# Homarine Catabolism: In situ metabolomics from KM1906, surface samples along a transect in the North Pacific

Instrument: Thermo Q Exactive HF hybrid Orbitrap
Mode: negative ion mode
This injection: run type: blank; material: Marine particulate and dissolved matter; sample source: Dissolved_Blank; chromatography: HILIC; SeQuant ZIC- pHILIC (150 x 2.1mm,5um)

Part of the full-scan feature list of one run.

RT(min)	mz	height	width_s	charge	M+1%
14.39	374.900	1.6e5	8	-	-
14.39	61.970	9.5e4	9	-	-
14.40	218.944	1.3e5	6	-	-
14.40	232.874	9.1e4	7	-	-
14.42	96.909	3.3e5	15	-	-
14.42	212.240	2.2e5	10	-	-
14.42	228.070	1.9e5	32	-	-
14.42	97.010	1.7e5	15	-	-
14.42	129.055	8.1e4	71	-	-
14.42	450.791	6.0e4	6	-	-
14.45	175.937	1.1e5	18	-	-
14.46	199.170	8.7e4	39	-	-
14.46	294.887	7.4e4	17	-	-
14.46	532.795	7.2e4	7	-	-
14.48	81.045	2.8e5	8	-	-
14.48	95.024	2.1e5	7	-	-
14.48	189.078	1.9e5	26	-	-
14.48	435.921	1.2e5	8	-	-
14.48	117.019	6.4e4	8	-	-
14.50	330.843	2.3e5	15	-	-
14.50	227.057	1.9e5	18	-	-
14.50	103.998	7.6e4	5	-	-
14.50	123.993	6.0e4	8	-	-
14.51	254.895	2.7e5	13	-	-
14.51	176.916	2.6e5	12	-	-
14.51	236.884	2.0e5	8	-	-
14.51	292.895	1.7e5	10	-	-
14.51	232.883	1.1e5	18	-	-
14.51	156.926	8.0e4	13	-	-
14.51	316.873	7.8e4	8	-	-
14.53	412.845	1.8e5	14	-	-
14.53	176.933	1.3e5	19	-	-
14.54	434.827	2.3e5	15	-	-
14.54	216.981	2.0e5	19	-	-
14.54	227.052	1.3e5	20	-	-
14.54	63.961	7.9e4	6	-	-
14.56	196.885	1.2e5	16	-	-
14.57	79.956	2.5e5	16	-	-
14.57	338.855	1.0e5	9	-	-
14.57	157.012	8.9e4	37	-	-
14.57	450.791	6.5e4	5	-	-
14.59	492.880	1.3e5	17	-	-
14.59	61.036	9.2e4	33	-	-
14.59	135.035	7.4e4	8	-	-
14.60	456.809	2.9e5	7	-	-
14.60	218.905	2.7e5	20	-	-
14.60	120.937	7.6e4	10	-	-
14.62	218.944	1.4e5	9	-	-
14.62	212.133	1.2e5	21	-	-
14.62	452.877	9.9e4	8	-	-
14.62	296.922	7.7e4	4	-	-
14.64	238.891	3.5e5	8	-	-
14.64	121.051	3.2e5	6	-	-
14.64	122.035	3.1e5	6	-	-
14.64	131.035	3.1e5	6	-	-
14.64	123.055	2.9e5	5	-	-
14.64	171.067	2.9e5	6	-	-
14.64	130.040	2.8e5	9	-	-
14.64	82.040	2.8e5	6	-	-
14.64	134.035	2.7e5	5	-	-
14.64	150.067	2.6e5	5	-	-
14.64	186.078	2.4e5	5	-	-
14.64	81.045	2.3e5	5	-	-
14.64	86.024	1.8e5	6	-	-
14.64	175.062	1.7e5	5	-	-
14.64	358.841	1.6e5	5	-	-
14.64	144.056	1.6e5	7	-	-
14.64	187.062	1.3e5	20	-	-
14.64	116.024	1.1e5	13	-	-
14.64	374.900	1.1e5	9	-	-
14.64	94.029	8.4e4	9	-	-
14.65	152.917	1.3e5	29	-	-
14.65	171.139	9.9e4	9	-	-
14.65	149.008	9.3e4	23	-	-
14.65	95.951	7.0e4	12	-	-
14.67	260.874	3.2e5	6	-	-
14.67	158.934	3.2e5	10	-	-
14.67	348.903	2.5e5	6	-	-
14.67	224.906	1.7e5	10	-	-
14.67	271.926	8.6e4	4	-	-
14.67	192.910	8.4e4	7	-	-
14.68	181.014	6.7e4	7	-	-
14.68	258.882	6.5e4	7	-	-
14.70	236.912	1.6e5	10	-	-
14.70	258.894	8.8e4	6	-	-
14.70	95.975	8.3e4	11	-	-
14.72	149.046	1.0e5	14	-	-
14.73	235.954	1.8e5	20	-	-
14.73	89.023	6.1e4	13	-	-
14.73	140.965	5.3e4	9	-	-
14.75	160.051	9.4e4	17	-	-
14.75	125.035	8.5e4	24	-	-
14.76	237.125	8.9e4	13	-	-
14.76	155.946	8.8e4	23	-	-
14.78	147.067	1.3e5	16	-	-
14.78	61.970	8.6e4	16	-	-
14.80	216.089	5.7e4	7	-	-
14.80	96.056	5.6e4	19	-	-
14.80	164.046	4.8e4	7	-	-
14.83	313.932	9.5e4	25	-	-
14.83	198.078	9.1e4	10	-	-
14.83	292.892	8.5e4	24	-	-
14.83	202.073	6.2e4	12	-	-
14.84	173.957	2.4e5	36	-	-
14.84	212.236	2.1e5	5	-	-
14.84	310.903	1.5e5	28	-	-
14.84	156.954	1.0e5	45	-	-
14.84	233.924	8.2e4	12	-	-
14.84	78.958	6.4e4	9	-	-
14.84	300.904	6.0e4	25	-	-
14.84	380.864	5.3e4	15	-	-
14.86	78.966	7.1e4	23	-	-
14.86	152.046	6.5e4	7	-	-
14.86	235.122	5.8e4	22	-	-
14.86	127.050	4.7e4	8	-	-
14.87	65.997	1.5e5	9	-	-
14.87	90.009	1.0e5	20	-	-
14.87	180.958	8.2e4	29	-	-
14.87	67.029	7.6e4	12	-	-
14.89	174.954	1.5e5	30	-	-
14.89	212.131	9.9e4	8	-	-
14.89	280.903	5.6e4	6	-	-
14.89	140.977	5.4e4	9	-	-
14.89	216.922	4.7e4	8	-	-
14.91	234.933	1.4e5	26	-	-
14.92	134.972	1.8e5	55	-	-
14.92	165.019	1.4e5	15	-	-
14.92	294.904	8.3e4	22	-	-
14.94	209.009	2.6e5	10	-	-
14.94	204.913	7.2e4	41	-	-
14.94	196.935	6.2e4	8	-	-
14.95	61.001	2.5e5	13	-	-
14.97	87.008	5.3e4	20	-	-
14.98	175.024	1.0e5	12	-	-
14.98	95.975	6.2e4	8	-	-
14.98	337.899	4.8e4	14	-	-
14.98	150.938	4.5e4	10	-	-
15.00	234.922	4.9e4	13	-	-
15.01	90.009	9.8e4	7	-	-
15.01	111.019	9.2e4	6	-	-
15.01	102.055	8.8e4	62	-	-
15.01	103.998	8.2e4	52	-	-
15.01	149.046	6.4e4	6	-	-
15.01	334.897	5.7e4	10	-	-
15.01	151.039	4.6e4	12	-	-
15.03	171.139	6.7e4	24	-	-
15.03	236.912	4.3e4	7	-	-
15.05	184.968	9.3e4	42	-	-
15.06	227.049	9.3e4	32	-	-
15.08	61.037	6.8e4	11	-	-
15.11	93.034	2.9e5	113	-	-
15.11	95.024	1.7e5	11	-	-
15.11	114.019	6.2e4	28	-	-
15.11	211.067	4.7e4	8	-	-
15.12	297.918	8.3e4	43	-	-
15.12	61.036	8.0e4	25	-	-
15.12	196.935	5.3e4	7	-	-
15.12	152.035	4.9e4	7	-	-
15.14	458.841	7.0e4	10	-	-
15.14	360.889	6.1e4	10	-	-
15.16	212.133	1.4e5	61	-	-
15.16	146.097	6.5e4	56	-	-
15.16	100.039	5.3e4	11	-	-
15.16	63.961	5.0e4	9	-	-
15.17	212.241	9.9e4	18	-	-
15.17	146.072	7.7e4	12	-	-
15.19	134.072	5.1e4	6	-	-
15.20	129.055	7.5e4	25	-	-
15.22	114.933	1.3e5	48	-	-
15.22	99.925	9.3e4	38	-	-
15.22	95.975	5.8e4	17	-	-
15.23	87.044	2.5e5	205	-	-
15.23	436.858	9.0e4	70	-	-
15.23	173.083	6.8e4	6	-	-
15.23	195.992	6.8e4	14	-	-
15.25	131.036	2.6e5	4	-	-
15.25	122.035	2.4e5	4	-	-
15.25	105.045	2.3e5	8	-	-
15.25	171.067	2.3e5	4	-	-
15.25	134.035	2.2e5	5	-	-
15.25	157.051	1.8e5	8	-	-
15.25	90.009	1.8e5	3	-	-
15.25	159.067	1.6e5	18	-	-
15.25	93.008	1.3e5	5	-	-
15.25	144.056	1.2e5	14	-	-
15.25	202.073	1.0e5	4	-	-
15.25	216.089	6.2e4	6	-	-
15.25	259.922	5.1e4	14	-	-
15.26	74.993	9.2e4	46	-	-
15.26	414.876	6.9e4	19	-	-
15.30	78.958	5.5e4	28	-	-
15.30	88.987	5.1e4	8	-	-
15.30	134.960	3.2e4	10	-	-
15.31	196.903	9.9e4	31	-	-
15.31	206.163	4.6e4	12	-	-
15.33	77.968	6.3e4	23	-	-
15.33	61.009	5.6e4	10	-	-
15.34	211.912	2.9e5	8	-	-
15.34	273.884	1.1e5	23	-	-
15.34	337.899	6.2e4	27	-	-
